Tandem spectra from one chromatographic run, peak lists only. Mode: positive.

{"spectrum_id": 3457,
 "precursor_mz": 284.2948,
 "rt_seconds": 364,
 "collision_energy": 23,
 "peak_list": [[284.2947, 999]]}

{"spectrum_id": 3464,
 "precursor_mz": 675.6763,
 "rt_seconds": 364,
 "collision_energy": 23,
 "peak_list": [[81.0742, 28], [84.9136, 27], [135.0798, 27], [167.0637, 32], [184.0733, 999], [185.0768, 214], [338.3415, 168]]}

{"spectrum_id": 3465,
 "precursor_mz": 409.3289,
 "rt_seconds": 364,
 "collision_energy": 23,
 "peak_list": [[126.0949, 553], [201.9999, 476], [202.0891, 999], [268.8369, 500], [295.0559, 654]]}

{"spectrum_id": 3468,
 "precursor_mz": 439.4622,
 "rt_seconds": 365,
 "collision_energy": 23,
 "peak_list": [[60.0468, 670], [108.9595, 716], [279.7158, 878], [313.1077, 999], [342.0306, 807], [423.7187, 870]]}

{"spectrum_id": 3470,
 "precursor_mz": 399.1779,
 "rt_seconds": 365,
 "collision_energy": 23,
 "peak_list": [[57.0698, 30], [61.9640, 8], [67.0543, 10], [71.0854, 12], [81.0698, 20], [116.1069, 23], [127.1115, 28], [128.1149, 13], [134.1173, 27], [155.1428, 17], [156.1460, 16], [191.2141, 8], [357.2091, 13], [380.3514, 18], [381.3566, 11], [399.1777, 999]]}

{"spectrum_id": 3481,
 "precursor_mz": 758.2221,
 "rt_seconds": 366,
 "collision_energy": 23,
 "peak_list": [[149.0453, 98], [164.0090, 57], [184.0734, 999], [202.0890, 65], [221.0851, 131], [225.0437, 96], [239.0947, 198], [281.0507, 334], [295.1037, 75], [299.0618, 867], [341.0185, 96], [355.0696, 385], [359.0282, 277], [415.0368, 331], [429.0883, 500], [475.0041, 58], [503.1074, 531], [616.4999, 236], [617.5126, 323], [714.4766, 77], [715.4782, 54], [758.2208, 50]]}

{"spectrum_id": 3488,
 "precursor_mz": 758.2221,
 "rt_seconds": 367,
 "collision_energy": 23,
 "peak_list": [[184.0732, 999], [185.0773, 62], [221.0849, 55], [222.0848, 62], [225.0437, 46], [239.0954, 60], [281.0519, 110], [282.0513, 62], [299.0614, 375], [300.0619, 192], [355.0701, 128], [356.0709, 102], [359.0276, 165], [360.0297, 44], [415.0373, 98], [416.0383, 145], [429.0874, 174], [430.0895, 153], [503.1075, 131], [504.1076, 243], [617.5123, 203], [618.5165, 97]]}

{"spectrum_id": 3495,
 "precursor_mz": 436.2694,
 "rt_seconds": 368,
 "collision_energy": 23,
 "peak_list": [[63.3047, 717], [121.0025, 805], [126.1000, 999], [150.8001, 792], [264.7875, 910]]}

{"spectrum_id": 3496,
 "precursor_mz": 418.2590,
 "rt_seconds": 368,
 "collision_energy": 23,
 "peak_list": [[64.9460, 569], [89.9152, 528], [175.0513, 590], [202.0656, 999], [209.2066, 554], [224.0508, 621], [258.8289, 504], [340.1481, 517], [368.8795, 544]]}

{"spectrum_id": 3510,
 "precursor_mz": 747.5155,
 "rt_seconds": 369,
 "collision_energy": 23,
 "peak_list": [[119.8457, 19], [126.9343, 20], [140.0500, 21], [184.0733, 999], [185.0770, 93], [204.0477, 23], [215.0701, 20], [237.1597, 22], [276.8547, 24], [311.2582, 60], [339.2895, 36], [405.1249, 22], [488.4419, 23], [538.9018, 21], [585.8834, 24]]}

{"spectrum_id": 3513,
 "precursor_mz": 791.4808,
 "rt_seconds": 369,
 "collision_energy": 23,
 "peak_list": [[184.0733, 147], [185.0772, 18], [463.2177, 7], [481.2292, 6], [605.5494, 12], [606.5530, 52], [773.5835, 7], [791.4805, 999]]}

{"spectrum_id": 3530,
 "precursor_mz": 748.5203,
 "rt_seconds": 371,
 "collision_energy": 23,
 "peak_list": [[184.0732, 999], [185.0776, 10], [496.3396, 21], [607.5273, 16], [730.5362, 48]]}

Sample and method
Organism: Homo sapiens
Instrument: Thermo Orbitrap Exploris 240
Preparation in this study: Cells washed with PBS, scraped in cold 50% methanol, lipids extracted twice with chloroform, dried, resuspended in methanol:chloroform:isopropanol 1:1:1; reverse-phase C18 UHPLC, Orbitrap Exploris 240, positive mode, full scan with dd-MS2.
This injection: material: cultured fibroblast cells; treatment: mock infection; strain: HFF-hTERT fibroblasts; time: 72 hours post infection; infection status: Uninfected
Data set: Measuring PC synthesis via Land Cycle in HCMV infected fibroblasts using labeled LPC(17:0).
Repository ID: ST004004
